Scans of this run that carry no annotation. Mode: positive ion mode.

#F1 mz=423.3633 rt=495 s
m/z: 165.024,185.159,210.897,217.002,219.898,222.974,243.071,243.256,252.114,269.959,287.176,291.991,295.158,304.198,307.118,310.134,313.303,319.159,323.138,351.104,352.134,353.156,369.137,376.429,377.180,378.104,387.154,388.267,393.275,395.323,404.223,404.745,405.265,406.189,407.201,408.414
I: 10,10,7,8,8,11,7,8,12,9,7,11,19,7,8,7,12,9,8,8,9,7,13,8,21,9,20,17,8,12,20,13,100,24,22,9

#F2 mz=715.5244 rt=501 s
m/z: 367.138,368.172,369.220,370.201,387.107,388.132,529.231,530.223,531.185,553.305,573.226
I: 14,4,100,12,19,4,43,12,3,13,8

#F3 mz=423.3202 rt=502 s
m/z: 139.090,191.980,223.105,224.046,225.163,243.060,244.050,247.133,249.053,267.150,272.158,272.968,277.128,281.111,283.239,295.135,297.188,307.221,309.116,311.126,321.220,339.160,363.181,364.034,365.127,369.141,370.159,377.258,386.171,388.089,395.254,403.284,404.256,405.253,406.268,407.228
I: 11,10,30,10,20,17,14,12,12,13,20,15,18,13,10,16,15,10,10,14,15,11,10,37,19,68,10,21,11,10,22,26,27,100,25,23

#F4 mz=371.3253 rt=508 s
m/z: 109.126,133.022,151.121,166.806,167.092,168.071,169.113,185.131,186.064,203.084,353.174,354.154
I: 4,5,14,3,33,4,8,100,10,22,22,4

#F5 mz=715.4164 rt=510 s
m/z: 365.264,367.127,371.177,385.086,386.096,387.127,441.195,481.249,495.260,496.199,513.205,514.187,514.374,527.236,528.109,529.262,543.439,551.232,553.310,569.154,571.241,573.234,575.433,641.227,642.243,643.228,669.990,678.271,679.254,695.308,696.011,696.349,697.263,697.614,698.210,713.319
I: 14,6,9,37,7,8,27,8,15,6,19,9,7,57,13,9,8,12,6,7,19,12,13,100,31,17,6,7,9,10,7,12,13,8,7,7

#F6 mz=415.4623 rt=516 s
m/z: 119.106,120.061,127.081,133.063,151.081,277.075,278.058,279.085,295.046,397.170,398.178
I: 100,7,7,12,4,14,4,11,15,15,6

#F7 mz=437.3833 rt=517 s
m/z: 196.116,201.990,212.991,225.178,254.022,303.101,304.139,305.082,307.178,377.116,379.428,380.960,391.334,393.303,403.366,407.240,408.958,410.772,418.060,418.362,419.475,420.302
I: 6,4,3,4,7,100,18,8,4,7,5,4,5,4,13,3,7,7,4,3,7,10

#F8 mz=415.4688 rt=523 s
m/z: 119.105,120.138,127.075,133.066,151.097,246.926,259.084,277.057,279.077,294.706,295.058,360.060,397.153,398.037
I: 100,13,6,20,4,3,8,10,11,4,29,4,21,3

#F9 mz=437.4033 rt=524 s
m/z: 169.152,183.062,185.175,198.106,215.993,225.116,239.152,241.252,253.959,267.134,268.006,269.307,275.063,293.169,301.105,303.088,304.067,318.979,319.165,325.133,335.160,349.081,361.065,364.776,376.709,389.116,390.084,391.155,400.076,401.265,402.151,418.034,418.446,419.030,420.169,421.196
I: 22,7,21,19,9,90,21,20,7,28,11,7,8,9,11,100,13,10,13,11,7,15,8,8,7,10,11,11,12,10,23,57,10,21,74,53

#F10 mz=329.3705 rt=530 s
m/z: 125.091,127.147,133.103,140.022,143.185,151.121,160.178,161.113,163.149,167.116,169.135,172.084,187.112,224.178,228.171,241.839,248.834,251.191,265.209,268.219,277.227,283.257,284.265,292.943,293.169,310.195,310.927,311.119,311.327,312.341,316.741
I: 56,7,17,8,35,31,6,28,6,7,52,5,7,5,6,8,5,7,8,100,9,14,9,9,6,20,5,14,14,10,5

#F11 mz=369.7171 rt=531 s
m/z: 142.959,167.147,173.213,175.060,183.074,191.117,211.069,228.144,241.140,245.123,253.083,254.084,255.120,268.269,269.056,271.235,272.959,276.991,282.084,296.320,307.302,310.023,311.124,325.098,332.118,333.175,343.054,346.220,347.210,350.172,350.774,351.235,352.341,352.991,353.290,360.678
I: 9,12,9,10,13,9,8,12,15,79,12,8,23,100,14,10,13,10,8,33,16,11,17,10,15,31,9,13,8,43,10,79,34,9,13,15

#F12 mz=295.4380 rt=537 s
m/z: 123.121,135.177,149.148,157.104,161.150,163.204,173.117,175.110,179.118,217.127,231.243,241.199,249.239,259.178,277.179,278.202
I: 5,3,8,17,7,3,3,6,5,4,6,8,3,15,100,19

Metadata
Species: Fungi
Mass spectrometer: amaZon X
Preparation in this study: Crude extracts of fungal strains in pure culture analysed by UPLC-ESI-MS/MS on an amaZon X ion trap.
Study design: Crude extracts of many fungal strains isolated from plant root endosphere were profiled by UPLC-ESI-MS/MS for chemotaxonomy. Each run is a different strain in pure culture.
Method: UPLC-ESI-MS/MS, amaZon X
Setting: root endosphere isolate
Material: crude extract of pure fungal culture
Dataset: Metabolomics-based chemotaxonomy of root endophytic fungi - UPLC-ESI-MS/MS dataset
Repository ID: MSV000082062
